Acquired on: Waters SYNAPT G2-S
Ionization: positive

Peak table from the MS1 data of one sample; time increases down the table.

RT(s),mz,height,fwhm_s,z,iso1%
37,114.967,5.6e2,14,-,-
58,136.931,4.9e2,6,-,-
62,285.098,6.4e2,7,-,-
62,163.056,5.6e2,7,-,-
62,241.000,5.0e2,7,-,-
63,204.960,5.8e2,7,-,-
63,256.972,5.6e2,5,-,-
63,188.986,5.1e2,7,-,-
71,199.003,1.4e3,9,1,9
73,195.912,7.1e2,12,-,-
75,191.940,6.8e2,27,-,-
78,193.928,5.8e2,15,-,-
87,114.969,5.0e2,5,-,-
95,127.979,5.6e2,13,-,-
104,230.890,6.0e2,9,-,-
117,280.095,6.4e2,35,-,-
133,139.987,6.6e2,23,-,-
142,193.930,5.6e2,4,-,-
148,193.929,5.4e2,5,-,-
216,280.096,6.0e2,20,-,-
225,194.117,5.1e2,14,-,-
244,136.931,5.0e2,11,-,-
262,173.078,5.4e2,31,-,-
263,139.987,6.2e2,4,-,-
286,139.988,6.2e2,17,-,-
291,217.104,1.9e3,25,-,-
302,157.083,9.3e2,36,-,-
307,173.077,4.8e2,5,-,-
310,219.053,6.2e2,22,-,-
324,261.130,7.9e2,14,-,-
324,268.908,5.2e2,3,-,-
332,158.096,5.4e2,18,-,-
340,157.083,4.9e2,14,-,-
348,195.911,6.6e2,6,-,-
358,209.927,5.0e2,4,-,-
358,130.966,5.8e2,10,-,-
367,84.960,1.3e3,153,-,-
375,213.109,1.1e3,23,-,-
387,277.093,5.2e2,9,-,-
388,216.128,9.4e2,19,-,-
392,215.124,6.9e3,25,-,-
410,280.095,6.3e2,30,-,-
410,640.343,5.8e2,4,-,-
411,640.360,5.7e2,2,-,-
411,533.798,5.1e2,3,-,-
413,137.987,2.4e3,107,-,-
415,192.947,4.9e2,6,-,-
415,141.959,7.3e2,4,-,-
415,191.939,5.5e2,11,-,-
417,126.971,6.1e2,17,-,-
423,104.009,6.3e2,11,-,-
424,190.932,5.9e2,15,-,-
427,139.988,9.2e2,59,-,-
427,96.961,4.7e3,174,-,-
427,195.911,5.6e2,17,-,-
433,831.089,1.2e3,7,-,-
435,182.190,6.8e3,9,1,12
445,98.961,1.2e3,42,-,-
448,273.166,6.9e3,18,-,-
448,239.088,2.8e3,19,-,-
450,839.202,2.3e3,13,-,-
452,893.717,5.8e3,42,2,164
452,753.185,4.9e3,17,-,-
452,793.917,3.7e3,21,-,-
454,841.324,1.8e4,15,-,-
454,893.906,1.7e4,19,-,-
454,841.443,1.6e4,15,-,-
454,841.205,1.2e4,15,-,-
454,894.093,1.0e4,19,-,-
454,841.619,1.0e4,19,-,-
454,794.582,1.0e4,19,3,98
454,953.298,9.7e3,17,3,104
454,1021.321,9.0e3,15,-,-
454,1021.464,8.5e3,19,-,-
454,953.700,7.4e3,19,-,-
454,793.751,7.0e3,12,-,-
454,1099.883,6.7e3,15,-,-
454,841.679,5.8e3,17,-,-
454,1100.037,5.8e3,25,-,-
454,840.321,5.7e3,19,-,-
454,1099.806,5.3e3,15,-,-
454,753.133,5.2e3,30,-,-
454,1100.118,5.1e3,19,-,-
454,953.170,5.0e3,15,3,207
454,1100.190,5.0e3,19,-,-
454,752.029,4.8e3,22,-,-
454,795.027,4.8e3,17,-,-
454,752.762,4.7e3,10,-,-
454,953.766,4.6e3,25,-,-
454,1021.820,4.6e3,19,-,-
454,752.133,4.4e3,15,-,-
454,1021.247,4.1e3,25,2,143
454,752.181,4.0e3,10,-,-
454,1191.376,4.0e3,15,3,140
454,715.474,3.6e3,15,-,-
454,792.534,3.6e3,17,-,-
454,1191.791,3.5e3,10,-,-
454,892.657,3.0e3,12,-,-
454,841.844,2.6e3,15,-,-
454,795.083,2.6e3,10,-,-
454,952.491,2.1e3,15,-,-
458,893.969,1.9e4,15,-,-
458,893.845,1.6e4,19,-,-
458,841.383,1.5e4,17,-,-
458,953.366,1.5e4,15,-,-
458,894.030,1.5e4,17,-,-
458,893.782,1.3e4,12,-,-
458,953.432,1.2e4,19,-,-
458,841.501,1.2e4,21,-,-
458,841.265,1.2e4,17,-,-
458,794.694,1.1e4,23,-,-
458,841.560,1.1e4,17,-,-
458,794.750,1.0e4,23,-,-
458,793.695,1.0e4,17,-,-
458,1021.393,1.0e4,17,-,-
458,752.976,9.0e3,17,-,-
458,752.923,8.9e3,17,-,-
458,794.640,8.6e3,27,-,-
458,753.030,8.6e3,10,-,-
458,1021.606,8.4e3,17,-,-
458,1021.536,8.2e3,23,-,-
458,752.869,8.1e3,12,-,-
458,893.656,8.0e3,15,2,115
458,753.080,7.6e3,15,-,-
458,953.234,7.5e3,17,3,145
458,794.528,7.4e3,17,3,113
458,752.817,7.1e3,19,-,-
458,840.381,7.0e3,19,-,-
458,841.738,6.9e3,12,-,-
458,1099.960,6.4e3,17,-,-
458,841.145,6.3e3,17,-,-
458,840.266,5.7e3,38,-,-
458,793.639,5.6e3,17,-,-
458,751.923,5.4e3,34,-,-
458,1099.729,4.5e3,27,-,-
458,715.273,4.2e3,15,-,-
458,752.081,4.0e3,27,-,-
458,892.907,3.9e3,12,-,-
458,1191.622,3.8e3,19,-,-
458,1191.539,3.8e3,17,-,-
458,1100.266,3.5e3,27,-,-
458,794.473,3.4e3,27,2,150
458,795.139,2.8e3,15,-,-
458,1021.177,2.8e3,15,-,-
460,794.808,9.5e3,25,-,-
460,1021.679,8.8e3,17,-,-
460,893.724,8.6e3,25,2,111
460,840.441,7.3e3,15,-,-
460,793.807,5.6e3,17,-,-
460,795.040,4.6e3,17,-,-
460,894.278,3.8e3,19,-,-
460,793.580,3.5e3,19,-,-
460,751.872,3.0e3,17,-,-
460,841.083,2.6e3,17,-,-
466,842.848,4.0e3,18,-,-
469,752.917,3.8e3,21,-,-
469,840.556,3.7e3,23,-,-
477,879.406,4.6e3,18,-,-
479,893.897,4.1e3,33,-,-
485,893.912,5.6e3,22,-,-
500,818.064,3.0e3,15,-,-
503,841.460,3.6e3,24,-,-
507,794.527,3.7e3,18,-,-
510,793.585,4.2e3,28,-,-
527,841.499,7.9e3,39,-,-
527,841.441,5.6e3,70,-,-
527,894.216,4.2e3,15,-,-
527,841.674,3.2e3,21,-,-
531,894.031,6.8e3,74,-,-
531,953.698,4.0e3,53,-,-
533,1021.531,4.1e3,25,-,-
533,793.693,2.8e3,23,-,-
536,893.906,6.1e3,67,-,-
536,953.233,4.0e3,42,-,-
538,841.267,4.4e3,57,-,-
538,1099.960,4.3e3,23,-,-
540,841.202,4.4e3,51,-,-
540,794.807,3.7e3,61,-,-
544,953.432,7.3e3,56,-,-
544,953.568,4.3e3,90,-,-
546,894.160,3.9e3,32,-,-
546,841.626,3.7e3,27,-,-
548,1021.608,5.5e3,29,-,-
548,953.636,4.4e3,80,-,-
548,894.217,4.1e3,46,-,-
548,794.637,3.9e3,34,-,-
553,1021.466,4.2e3,38,-,-
553,1021.542,4.1e3,29,-,-
555,794.860,4.9e3,59,-,-
555,1100.116,4.6e3,27,-,-
555,752.074,2.9e3,21,-,-
558,794.587,4.1e3,40,3,100
561,893.720,5.7e3,58,-,-
561,794.696,5.3e3,20,-,-
561,953.299,4.0e3,59,-,-
563,893.778,5.2e3,73,2,61
569,1021.673,3.7e3,29,-,-
569,841.677,3.2e3,23,-,-
573,794.526,3.8e3,27,-,-
573,1099.954,3.0e3,26,-,-
